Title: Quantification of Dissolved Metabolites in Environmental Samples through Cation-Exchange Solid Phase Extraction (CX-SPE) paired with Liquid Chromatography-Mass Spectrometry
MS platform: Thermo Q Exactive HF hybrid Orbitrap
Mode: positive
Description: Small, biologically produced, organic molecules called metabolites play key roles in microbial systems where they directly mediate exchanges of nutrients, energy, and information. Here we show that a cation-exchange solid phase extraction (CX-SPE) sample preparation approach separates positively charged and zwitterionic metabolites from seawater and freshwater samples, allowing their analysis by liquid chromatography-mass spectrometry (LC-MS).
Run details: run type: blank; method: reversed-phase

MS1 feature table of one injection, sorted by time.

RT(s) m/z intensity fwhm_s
131 192.100 1.1e5 3
132 228.102 1.3e5 4
132 120.045 8.8e4 4
133 110.522 1.3e5 4
133 227.175 3.8e5 4
133 264.196 9.0e4 5
134 161.071 1.7e5 4
134 202.086 8.5e4 3
134 110.522 1.4e5 4
135 244.100 1.9e5 4
135 162.058 9.5e4 4
136 240.196 8.6e4 4
136 109.102 2.7e5 5
137 127.112 9.4e4 4
137 288.160 3.1e5 5
137 174.113 1.6e5 3
137 156.102 1.4e5 4
138 219.171 8.7e4 3
138 220.133 1.2e5 11
138 230.175 3.6e5 5
138 237.124 1.5e5 4
138 200.128 1.4e5 5
138 296.186 9.1e4 11
139 168.066 1.3e5 7
139 280.064 2.6e5 4
139 99.014 1.0e5 19
139 216.159 3.5e5 5
139 226.090 1.8e5 5
139 245.186 9.2e4 4
140 110.522 1.6e5 3
140 174.149 1.4e5 3
140 237.094 9.5e4 5
140 406.042 9.0e4 3
140 238.144 3.1e5 4
140 240.160 2.5e5 4
141 174.055 2.9e5 4
141 224.165 1.4e5 14
141 262.180 9.0e4 5
141 133.029 1.5e5 4
142 151.092 2.6e5 4
142 197.097 2.1e5 4
142 102.533 8.1e4 7
142 183.988 7.8e4 15
143 294.207 3.3e5 3
143 237.075 8.0e4 67
143 160.133 1.2e5 4
143 264.123 9.2e4 4
143 182.081 8.4e4 7
143 278.085 8.2e4 3
144 110.522 1.3e5 3
145 164.071 1.2e5 5
145 219.113 2.3e5 5
145 110.522 1.3e5 3
146 115.076 1.9e5 5
146 216.102 7.8e4 6
146 132.004 1.6e5 133
147 222.149 2.8e5 11
148 219.141 1.4e5 4
148 234.149 1.3e5 4
148 214.180 1.8e5 5
148 147.084 1.6e5 10
148 296.149 8.7e4 4
148 92.523 7.9e4 5
149 110.522 1.4e5 4
149 185.130 1.2e5 4
149 206.115 1.7e5 4
149 153.055 1.1e5 6
149 397.216 1.4e5 4
149 367.259 1.1e5 3
150 127.076 2.3e5 5
150 166.050 1.1e5 8
150 99.014 9.2e4 3
151 244.100 9.9e4 5
151 151.950 7.6e4 153
151 187.144 3.5e5 4
151 135.044 2.1e5 6
151 232.202 8.9e4 4
152 153.001 1.4e5 6
152 222.113 1.1e5 17
152 150.055 1.0e5 6
152 180.102 2.1e5 5
152 163.087 8.6e4 4
153 196.133 1.8e5 8
153 147.042 9.9e4 5
153 99.014 1.0e5 5
154 183.989 8.2e4 9
154 210.149 3.0e5 5
154 349.053 1.4e5 4
154 211.144 8.6e4 3
155 390.080 9.2e4 5
155 167.056 1.5e5 4
155 149.045 1.2e5 3
155 195.138 1.1e5 5
156 143.107 9.1e4 6
156 230.175 1.7e5 6
156 222.508 8.1e4 11
156 156.102 7.9e4 11
157 132.102 3.4e5 5
157 90.056 2.1e5 5
157 266.175 1.2e5 6
